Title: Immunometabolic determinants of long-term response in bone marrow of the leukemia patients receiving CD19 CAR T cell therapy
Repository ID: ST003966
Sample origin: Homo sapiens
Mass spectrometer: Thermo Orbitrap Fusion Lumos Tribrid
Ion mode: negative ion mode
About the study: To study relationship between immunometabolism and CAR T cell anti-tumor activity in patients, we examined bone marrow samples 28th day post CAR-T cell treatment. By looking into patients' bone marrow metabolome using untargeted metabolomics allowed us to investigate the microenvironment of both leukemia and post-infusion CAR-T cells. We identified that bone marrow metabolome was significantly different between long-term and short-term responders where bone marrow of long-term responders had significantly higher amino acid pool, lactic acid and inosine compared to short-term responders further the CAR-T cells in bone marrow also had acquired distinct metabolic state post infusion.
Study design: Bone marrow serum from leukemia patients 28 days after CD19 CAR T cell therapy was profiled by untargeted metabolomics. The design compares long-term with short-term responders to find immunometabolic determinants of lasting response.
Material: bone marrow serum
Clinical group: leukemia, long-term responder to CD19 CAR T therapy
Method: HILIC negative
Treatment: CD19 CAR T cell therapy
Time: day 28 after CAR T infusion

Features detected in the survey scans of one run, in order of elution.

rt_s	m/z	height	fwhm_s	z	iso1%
534	96.9762	3.1e5	23	-	-
534	253.0500	2.4e5	2	-	-
534	130.0873	1.4e5	218	-	-
534	113.0243	1.1e5	7	-	-
534	117.0557	1.0e5	253	-	-
534	309.1096	1.0e5	2	-	-
534	178.2970	8.0e4	3	-	-
535	175.0360	7.4e5	2	-	-
535	138.9707	7.3e5	3	-	-
535	628.7293	7.0e5	2	2	66
535	132.0302	6.6e5	2	-	-
535	94.9806	5.0e5	26	-	-
535	155.0017	4.4e5	48	-	-
535	103.0401	4.2e5	168	-	-
535	117.0193	3.2e5	28	1	6
535	269.9837	2.6e5	2	-	-
535	171.0663	2.1e5	17	-	-
535	115.0400	1.9e5	105	-	-
535	116.0717	1.9e5	193	-	-
535	225.0187	1.6e5	2	-	-
535	271.9985	1.3e5	5	-	-
535	288.9956	1.3e5	9	-	-
535	341.9661	1.3e5	4	-	-
535	267.0721	1.2e5	3	-	-
535	156.9975	1.1e5	23	-	-
535	245.9837	9.3e4	3	-	-
535	176.9494	8.3e4	2	-	-
535	228.9966	7.6e4	4	-	-
535	198.9903	7.5e4	2	-	-
535	300.0816	7.9e4	2	-	-
536	362.0709	7.5e4	2	-	-
537	135.0299	8.5e5	5	-	-
537	349.0189	3.1e5	3	1	16
537	207.0146	1.8e5	4	-	-
537	353.0375	1.5e5	2	-	-
537	88.9881	1.1e5	3	-	-
537	540.0363	7.6e4	2	-	-
537	111.0088	3.9e5	3	-	-
537	371.0008	3.6e5	3	-	-
537	528.0805	2.9e5	3	1	17
537	331.0461	2.7e5	3	1	14
537	353.0280	2.0e5	3	1	14
537	147.0428	1.8e5	3	-	-
537	266.0047	1.8e5	6	-	-
537	506.0984	1.5e5	2	-	-
537	129.0193	1.5e5	5	-	-
537	114.0275	1.5e5	3	-	-
537	357.0353	1.5e5	3	-	-
537	194.0386	1.4e5	6	-	-
537	375.0190	1.4e5	3	-	-
537	372.9963	1.3e5	3	-	-
537	331.0555	1.2e5	2	-	-
537	113.0213	1.1e5	3	-	-
537	168.9811	1.1e5	3	-	-
537	173.0091	1.1e5	6	-	-
537	183.9707	1.0e5	2	-	-
537	347.0186	9.9e4	2	-	-
537	369.0005	9.3e4	3	-	-
537	484.1164	8.0e4	2	-	-
537	85.0295	7.6e4	7	-	-
538	168.0278	1.1e6	6	1	5
538	550.0628	1.1e5	3	-	-
538	287.9869	1.0e5	5	-	-
538	244.0139	8.1e4	5	-	-
538	103.0037	7.7e4	18	-	-
538	239.0344	7.2e4	2	-	-
538	228.0490	4.0e5	6	1	6
538	323.0974	2.0e5	6	1	10
538	231.0235	7.4e4	5	-	-
539	250.0309	6.3e5	5	1	8
539	160.0615	4.3e5	3	-	-
539	236.0776	1.5e5	3	-	-
539	661.2549	1.2e5	2	-	-
539	345.0794	1.2e5	4	-	-
539	182.0435	1.1e5	2	-	-
539	195.0507	8.9e5	16	1	6
539	438.1609	2.3e5	3	-	-
539	201.1357	1.5e5	5	-	-
540	168.0778	5.4e5	5	-	-
540	145.0619	2.0e5	5	-	-
540	332.0341	1.6e5	4	-	-
540	223.0200	1.3e5	5	-	-
540	98.0247	1.1e5	50	-	-
541	232.9247	7.4e5	3	-	-
541	208.9346	4.0e5	3	-	-
541	154.9474	3.6e5	3	-	-
541	270.0030	3.1e5	13	-	-
541	196.9943	2.7e5	4	-	-
541	142.0203	2.5e5	13	-	-
541	161.0568	2.3e5	2	-	-
541	236.0654	1.8e5	3	-	-
541	210.9315	1.7e5	3	-	-
541	292.8915	1.7e5	3	-	-
541	174.9541	1.5e5	3	-	-
541	307.1148	1.5e5	2	-	-
541	173.9575	1.5e5	3	-	-
541	254.9610	1.4e5	3	-	-
541	286.9120	1.3e5	2	-	-
541	194.9059	1.2e5	5	-	-
541	256.9610	1.0e5	3	-	-
541	233.9243	1.0e5	3	-	-
541	305.0232	1.0e5	4	-	-
541	250.0809	8.9e4	4	-	-
541	234.9212	8.9e4	3	-	-
541	292.9460	8.2e4	4	-	-
541	235.9536	7.8e4	2	-	-
541	290.9422	7.5e4	3	-	-
541	314.9281	7.5e4	3	-	-
541	286.9507	7.4e4	2	-	-
541	310.9021	7.3e4	3	-	-
541	104.0353	7.2e4	4	-	-
541	328.0276	7.1e4	3	-	-
541	217.0829	4.1e5	5	1	11
541	239.0651	2.9e5	2	-	-
541	279.0721	2.0e5	2	-	-
541	98.9719	9.3e4	12	-	-
542	301.0654	2.0e5	3	-	-
542	345.0293	2.0e5	4	-	-
542	323.0474	1.5e5	3	-	-
542	300.0490	9.8e4	5	-	-
543	133.0335	7.9e5	4	-	-
543	331.0138	6.7e5	3	1	9
543	309.0318	5.5e5	3	1	7
543	115.0036	4.7e5	5	-	-
543	111.0088	2.8e5	4	1	5
543	214.0333	2.6e5	5	-	-
543	251.9891	2.3e5	5	-	-
543	229.0118	1.8e5	2	-	-
543	114.0196	1.6e5	5	-	-
543	300.9897	1.2e5	3	-	-
543	154.0122	1.2e5	5	-	-
543	309.0818	1.2e5	5	-	-
543	342.9692	1.1e5	4	-	-
543	114.0275	1.1e5	4	-	-
543	194.0386	1.1e5	3	-	-
543	442.0696	9.4e4	2	-	-
543	71.0138	7.2e4	8	-	-
543	236.0153	5.4e5	5	1	7
543	273.9710	1.6e5	4	-	-
543	318.0184	1.2e5	6	-	-
543	245.0891	8.8e4	2	-	-
543	113.0212	8.1e4	4	-	-
543	229.9983	7.6e4	4	-	-
543	247.9711	7.5e4	6	-	-
544	352.9971	2.4e5	4	1	13
544	356.9929	7.6e4	4	-	-
544	374.9790	7.2e4	4	-	-
545	247.0935	3.9e5	3	-	-
545	269.0755	1.3e5	2	-	-
545	363.1264	1.0e5	3	-	-
545	336.0939	8.9e4	2	-	-
545	341.1446	7.5e4	3	-	-
545	343.9949	3.2e5	7	1	11
545	268.1279	2.9e5	4	1	11
545	258.0384	1.9e5	2	-	-
545	208.9345	1.3e5	5	-	-
545	188.0677	1.1e5	2	-	-
545	348.0011	8.3e4	3	-	-
546	351.0571	4.5e5	2	1	12
546	544.2038	2.0e5	3	2	51
546	373.0390	1.7e5	3	-	-
546	210.9313	7.1e4	5	-	-
547	172.9579	9.6e5	7	-	-
547	232.9247	3.5e5	5	-	-
547	154.9474	2.2e5	6	-	-
547	386.2160	1.9e5	3	-	-
547	173.9575	9.2e4	6	-	-
548	172.1091	9.7e5	3	1	9
548	254.1122	2.3e5	3	-	-
548	174.9539	1.6e5	6	-	-
548	229.0830	1.4e5	3	-	-
548	96.9762	3.1e5	14	-	-
548	156.9975	1.2e5	14	-	-
548	632.2056	1.1e5	2	-	-
548	285.0728	9.1e4	2	-	-
548	303.0834	8.4e4	4	-	-
549	307.0524	2.7e5	2	-	-
549	141.0669	2.7e5	2	-	-
549	129.0557	2.4e5	161	-	-
549	451.1063	2.1e5	2	-	-
549	323.0263	1.6e5	2	-	-
549	345.0083	1.4e5	2	-	-
549	159.1139	4.3e5	4	1	7
549	334.1258	1.3e5	2	-	-
549	241.1170	9.3e4	5	-	-
550	171.0411	2.0e5	3	-	-
550	179.0381	1.9e5	14	-	-
550	211.0336	7.9e4	3	-	-
551	296.0863	1.2e6	2	1	10
551	256.0939	2.3e5	2	-	-
551	145.0618	2.3e5	3	-	-
551	378.0896	1.9e5	2	-	-
551	303.1311	1.3e5	2	-	-
551	217.0829	1.3e5	2	-	-
551	187.1201	4.7e5	4	1	8
551	247.0935	2.6e5	3	-	-
552	233.0779	8.3e5	3	-	-
552	293.1759	8.2e5	12	1	18
552	282.0708	2.5e5	3	-	-
552	255.0599	1.8e5	2	-	-
